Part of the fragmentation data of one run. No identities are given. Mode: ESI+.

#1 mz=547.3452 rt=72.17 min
69.0705; 5
80.9484; 86
81.0701; 5
90.9770; 67
95.0858; 5
97.1013; 6
107.0493; 14
149.0594; 16
158.9640; 43
206.8927; 14
216.9225; 123
226.9516; 41
547.3429; 999

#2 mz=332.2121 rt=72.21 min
80.9484; 14
91.0546; 9
98.9846; 43
268.2635; 36
269.2668; 80
270.2698; 284
271.2729; 32
322.9023; 12
332.2123; 999

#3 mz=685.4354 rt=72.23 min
59.0499; 20
66.9037; 8
80.9485; 92
81.0707; 10
82.9456; 19
90.9770; 174
97.1014; 10
158.9642; 109
178.8844; 8
208.8911; 17
216.9225; 180
218.9200; 139
226.9512; 205
237.1070; 14
276.8791; 10
360.0303; 10
397.9151; 9
401.1675; 10
417.1722; 9
545.4516; 11
605.1526; 11
650.4080; 12
685.4364; 999

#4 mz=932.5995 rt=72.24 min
80.9483; 16
81.0707; 12
86.0969; 64
90.9771; 117
146.9817; 151
158.9644; 70
167.9801; 10
206.0427; 15
216.9225; 68
218.9182; 13
226.9517; 132
227.9537; 11
288.9236; 14
502.8007; 10
503.8000; 13
596.2352; 16
672.7398; 12
675.7383; 11
680.5652; 54
681.5690; 15
687.4779; 14
749.5473; 999
750.5507; 255
786.4938; 16
796.5148; 55
932.5964; 38

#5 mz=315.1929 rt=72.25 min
62.9824; 51
80.9484; 29
90.9771; 172
102.9484; 74
116.9637; 56
144.9952; 43
163.0052; 89
215.0892; 32
218.1905; 34
240.2315; 79
254.2119; 999
254.2481; 543
255.1574; 49
255.2144; 61
255.2515; 51
268.2642; 30
269.2664; 366
270.2428; 36
270.2713; 45

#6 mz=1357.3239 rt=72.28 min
146.9816; 64
158.9648; 54
167.9796; 13
173.8989; 10
216.9232; 16
226.9516; 85
302.1146; 8
315.7406; 9
322.8759; 9
505.4465; 9
673.4108; 9
687.4730; 11
784.4922; 12
786.5016; 11
857.5179; 10
1315.8608; 11
1357.3267; 999

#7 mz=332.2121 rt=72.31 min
80.9483; 15
98.9845; 36
131.9871; 9
240.2689; 8
268.2632; 31
269.2666; 84
270.2697; 283
271.2726; 31
321.9060; 9
322.9016; 17
332.2121; 999

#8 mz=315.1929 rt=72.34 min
62.9824; 44
80.9484; 38
90.9770; 171
102.9484; 59
116.9641; 41
144.9952; 48
163.0060; 70
197.9191; 32
240.2316; 80
254.2117; 999
254.2479; 475
255.1567; 57
255.2144; 76
268.2635; 50
269.2666; 386
270.2422; 39
270.2702; 44

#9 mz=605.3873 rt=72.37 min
80.9483; 59
82.9452; 8
90.9771; 68
128.9535; 6
158.9639; 31
206.8936; 21
216.9227; 103
226.9512; 28
236.9820; 7
423.8844; 6
545.3638; 7
605.3875; 999

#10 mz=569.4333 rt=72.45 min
57.0707; 77
67.0195; 347
80.9484; 501
82.9453; 413
89.0598; 60
90.9772; 999
124.1197; 54
158.9639; 746
178.1531; 55
216.9234; 207
226.9513; 512
383.1677; 120
428.1138; 61
477.0284; 61
489.1951; 61
489.2885; 254

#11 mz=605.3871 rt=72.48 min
80.9483; 61
88.0096; 5
90.9770; 57
128.9532; 7
158.9639; 29
206.8938; 22
216.9222; 75
226.9512; 29
236.9350; 6
323.1755; 5
605.3871; 999

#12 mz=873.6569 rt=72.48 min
69.0704; 12
80.9484; 35
82.9452; 15
83.0862; 12
85.1018; 11
86.0970; 80
90.9770; 103
95.0858; 14
146.9814; 126
158.9644; 60
184.0733; 99
216.9222; 56
218.9202; 14
226.9519; 87
249.1844; 61
299.1636; 11
314.1847; 213
315.1888; 18
339.1569; 13
495.8896; 40
497.8904; 16
551.4435; 999
552.4473; 207
567.3991; 45
598.4223; 10
622.4888; 15
623.5004; 18
625.4869; 14
687.4824; 17
747.5018; 12
767.3194; 12
817.5953; 19

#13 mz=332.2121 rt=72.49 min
80.9484; 13
98.9845; 38
131.9872; 9
268.2632; 37
269.2667; 81
270.2697; 289
271.2725; 31
322.9024; 14
332.2121; 999

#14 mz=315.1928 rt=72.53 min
62.9820; 38
80.9477; 28
84.0808; 33
90.9771; 138
102.9487; 66
103.9555; 26
116.9632; 43
144.9952; 53
145.9660; 26
163.0055; 75
197.9185; 36
215.0876; 25
218.1883; 30
220.8824; 34
240.2323; 77
254.2094; 999
254.2457; 510
255.1543; 43
255.2150; 61
255.2485; 36
268.2611; 41
269.2667; 321
270.2404; 38
270.2679; 43
308.8067; 30

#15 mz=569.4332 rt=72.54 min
59.0499; 62
62.9824; 38
66.9647; 365
80.9484; 391
82.9454; 212
89.0603; 88
90.9771; 999
150.1277; 40
158.9641; 601
160.9218; 38
216.9231; 63
218.9212; 55
226.9519; 315
228.9549; 81
237.0789; 78
273.9012; 54
294.9558; 51
294.9893; 44
369.1528; 89
383.1689; 76
409.1780; 55
489.2873; 184
513.3969; 52
524.6245; 46

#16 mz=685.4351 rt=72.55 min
59.0499; 22
64.9007; 11
80.9482; 115
82.9454; 47
90.9770; 214
158.9639; 146
208.8917; 19
216.9226; 218
218.9195; 177
226.9514; 251
296.2976; 12
414.3126; 12
685.4356; 999

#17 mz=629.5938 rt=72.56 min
57.0705; 32
59.0498; 123
62.9823; 30
71.0861; 44
80.9482; 230
81.0703; 36
82.9456; 41
90.9770; 532
149.0922; 30
158.9637; 293
216.9227; 190
226.9513; 294
240.2319; 749
268.2631; 999
269.2676; 44
288.9215; 60
301.1396; 293
301.2849; 289
327.3533; 30
329.3155; 259
357.1444; 29
358.0594; 32
610.7294; 35

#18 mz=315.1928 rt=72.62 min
70.0658; 27
80.9483; 32
90.9770; 121
102.9485; 69
116.9641; 46
144.9953; 48
163.0054; 85
215.0891; 46
218.1904; 38
220.8830; 34
240.2317; 72
254.2116; 999
254.2478; 532
255.1559; 52
255.2140; 70
255.2509; 41
268.2638; 38
269.2667; 352
270.2426; 44
270.2706; 45

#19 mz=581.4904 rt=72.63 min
57.0708; 10
66.9755; 98
80.9484; 92
82.9454; 22
86.0967; 13
90.9771; 203
158.9637; 86
159.9677; 10
216.9227; 26
226.9519; 63
240.9682; 15
294.9548; 13
311.2929; 13
336.8054; 13
413.9077; 17
501.3713; 25
581.4894; 999

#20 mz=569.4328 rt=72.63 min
57.0703; 53
68.9207; 47
80.9483; 384
82.9455; 278
90.9771; 999
140.0925; 50
158.9640; 585
216.8470; 47
226.9514; 398
228.9552; 63
383.1688; 97
464.6866; 50
489.2871; 245

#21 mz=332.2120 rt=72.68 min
80.9484; 13
98.9845; 40
132.9590; 9
268.2633; 32
269.2665; 86
270.2697; 286
271.2725; 29
322.9018; 14
332.2121; 999

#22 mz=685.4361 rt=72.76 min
71.9797; 8
80.9483; 79
82.9454; 43
90.9770; 168
158.9640; 98
208.8913; 14
216.9227; 158
218.9194; 106
226.9511; 182
226.9724; 10
685.4351; 999

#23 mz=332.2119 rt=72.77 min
80.9484; 14
90.9770; 10
98.9846; 30
268.2633; 33
269.2665; 85
270.2697; 273
271.2727; 30
272.2220; 8
322.9019; 15
332.2122; 999

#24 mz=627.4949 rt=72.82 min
80.9483; 235
82.9455; 169
90.9770; 999
93.8581; 35
132.0036; 31
158.9640; 594
179.1041; 49
216.9219; 310
218.9198; 552
226.9514; 879
235.1676; 36
243.1349; 337
249.1813; 41
250.0275; 39
257.8281; 40
269.8940; 34
301.1415; 187
317.7157; 34
338.0936; 31
511.3739; 204
559.2872; 131
590.3585; 34

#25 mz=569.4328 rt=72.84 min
59.0498; 76
68.0616; 59
80.9484; 336
82.9455; 330
90.9771; 999
133.0857; 60
158.9639; 624
226.9520; 351
228.9557; 73
306.8094; 59
309.2054; 58
359.9308; 67
369.1555; 65
383.1692; 140
489.2842; 242
491.9533; 60

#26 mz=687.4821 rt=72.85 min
59.0499; 14
65.9891; 10
67.9409; 10
80.9485; 86
82.9454; 41
90.9769; 171
95.0861; 22
107.9674; 11
151.9850; 56
158.9642; 84
169.9954; 207
202.0652; 12
216.9219; 96
218.9196; 62
226.9513; 109
268.7569; 11
288.9223; 22
373.3691; 12
545.4577; 13
546.4601; 17
547.4683; 17
559.1953; 12
598.0111; 12
627.4109; 13
687.4757; 999

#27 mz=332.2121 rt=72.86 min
80.9482; 11
98.9844; 33
131.9872; 9
268.2632; 31
269.2666; 80
270.2697; 276
271.2724; 32
322.9021; 17
332.2121; 999

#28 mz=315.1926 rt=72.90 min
62.9823; 37
80.9484; 31
84.0813; 35
90.9769; 107
102.9485; 72
116.9640; 65
144.9951; 57
163.0055; 91
197.9199; 38
215.0887; 33
218.1904; 37
240.2322; 94
254.2116; 999
254.2477; 503
255.1569; 57
255.2143; 57
255.2511; 52
268.2638; 52
269.2663; 308
270.2422; 55
270.2697; 40
308.8105; 36

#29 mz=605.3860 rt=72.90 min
80.9482; 70
82.9458; 5
90.9771; 85
128.9535; 9
155.1645; 5
158.9641; 46
206.8937; 29
216.9224; 108
226.9512; 40
564.3256; 6
605.3867; 999

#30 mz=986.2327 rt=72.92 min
80.9483; 39
86.0967; 26
90.9771; 264
113.0692; 18
136.0100; 18
146.9819; 78
158.9642; 158
167.9805; 29
193.8753; 20
216.9226; 109
226.9512; 300
231.7675; 18
301.0597; 19
383.1851; 24
453.7033; 22
496.0140; 22
597.0001; 21
610.2523; 61
610.7534; 25
611.2568; 42
876.5770; 22
979.4938; 22
986.2319; 999

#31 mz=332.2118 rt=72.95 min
80.9483; 12
98.9844; 35
131.9876; 9
268.2631; 34
269.2665; 84
270.2695; 273
271.2723; 29
322.9023; 17
332.2120; 999

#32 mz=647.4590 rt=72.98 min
57.0706; 44
59.0499; 17
62.9823; 14
80.9486; 94
82.9454; 20
90.9771; 191
147.1166; 20
158.9642; 91
174.0833; 11
188.9279; 13
189.1641; 14
198.9561; 17
216.9219; 25
218.9184; 16
226.9505; 98
291.1124; 13
347.1759; 90
385.2333; 14
396.6602; 12
403.2391; 18
441.2927; 175
544.6392; 13
547.3142; 13
591.3927; 26
647.4565; 999

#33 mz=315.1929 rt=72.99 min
62.9824; 31
80.9483; 34
84.0814; 42
90.9772; 94
102.9485; 61
116.9639; 38
131.9871; 26
132.9589; 30
144.9951; 54
163.0055; 74
197.9200; 30
211.8920; 26
215.0890; 29
218.1901; 26
240.2317; 74
254.2117; 999
254.2480; 530
255.1558; 52
255.2142; 60
255.2509; 27
268.2640; 47
269.2667; 384
270.2425; 56
270.2704; 61
270.8572; 31

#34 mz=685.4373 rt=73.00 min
73.0288; 8
80.9485; 75
82.9455; 44
90.9771; 196
146.9812; 8
158.9640; 107
187.1586; 7
198.9559; 9
208.8903; 11
216.9226; 168
218.9198; 109
226.9514; 197
290.8426; 8
685.4353; 999

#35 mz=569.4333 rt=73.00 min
57.0707; 42
59.0498; 50
69.0702; 47
80.9484; 354
82.9455; 327
89.0602; 56
90.9770; 999
158.9637; 651
179.7904; 42
216.9234; 92
218.9194; 54
226.9515; 356
228.9557; 74
272.9832; 49
294.9933; 50
308.3766; 53
336.8006; 60
383.1694; 194
489.2878; 253

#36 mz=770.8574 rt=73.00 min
57.0343; 19
59.0500; 15
67.0549; 17
69.0707; 18
71.0859; 19
80.9483; 130
81.0706; 16
82.9449; 21
86.0967; 72
90.9770; 360
91.0579; 31
95.0861; 21
109.1017; 17
120.9665; 31
158.9641; 289
164.0088; 26
167.0548; 24
167.9799; 73
184.0732; 847
198.9555; 23
216.9224; 206
218.9197; 27
226.9514; 999
323.1042; 19
418.6562; 18
468.7369; 146
481.7593; 38
482.7536; 337
496.7700; 250
516.7601; 39
558.8051; 23
572.8212; 86
578.7925; 30
652.8828; 24
727.4627; 27

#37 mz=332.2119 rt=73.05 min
80.9484; 14
98.9846; 38
268.2631; 33
269.2668; 76
270.2699; 283
271.2731; 30
272.2211; 9
322.9025; 21
332.2123; 999

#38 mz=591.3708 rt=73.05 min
64.0432; 9
69.0704; 11
80.9484; 60
82.9453; 19
90.9771; 158
112.9964; 7
133.0265; 8
158.9638; 33
216.9217; 42
217.8014; 10
218.9201; 13
226.9520; 63
237.8632; 8
455.2337; 11
545.3639; 49
568.7102; 10
591.3726; 999

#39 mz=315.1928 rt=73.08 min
62.9822; 29
80.9479; 46
84.0810; 33
90.9771; 113
102.9486; 75
116.9634; 45
144.9940; 53
163.0055; 92
197.9184; 48
215.0877; 34
218.1891; 40
225.8847; 41
240.2323; 78
254.2095; 999
254.2458; 580
255.1548; 62
255.2137; 90
268.2621; 39
269.2667; 374
270.2407; 45
270.2683; 62

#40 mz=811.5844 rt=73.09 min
57.0709; 25
62.9825; 25
69.0705; 34
71.0861; 24
80.9485; 100
81.0705; 29
82.9455; 50
86.0971; 179
90.9771; 272
95.0863; 27
97.0645; 32
97.9417; 25
120.9669; 39
146.9823; 202
158.9645; 166
164.0085; 61
167.9798; 40
178.1823; 24
184.0735; 999
185.0775; 30
216.9227; 280
218.9203; 61
226.9516; 333
257.0789; 60
305.0992; 238
361.8449; 26
439.9071; 28
448.0432; 28
689.5265; 204
705.5203; 205
706.5190; 32
717.5157; 53
737.5524; 30
779.5564; 363
780.5651; 49
808.8138; 38

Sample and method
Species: Bathymodiolus childressi
Instrument: Q Exactive
Preparation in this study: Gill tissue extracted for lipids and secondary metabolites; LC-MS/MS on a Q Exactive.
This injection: material: gill tissue
Dataset: Bathymodiolus comp
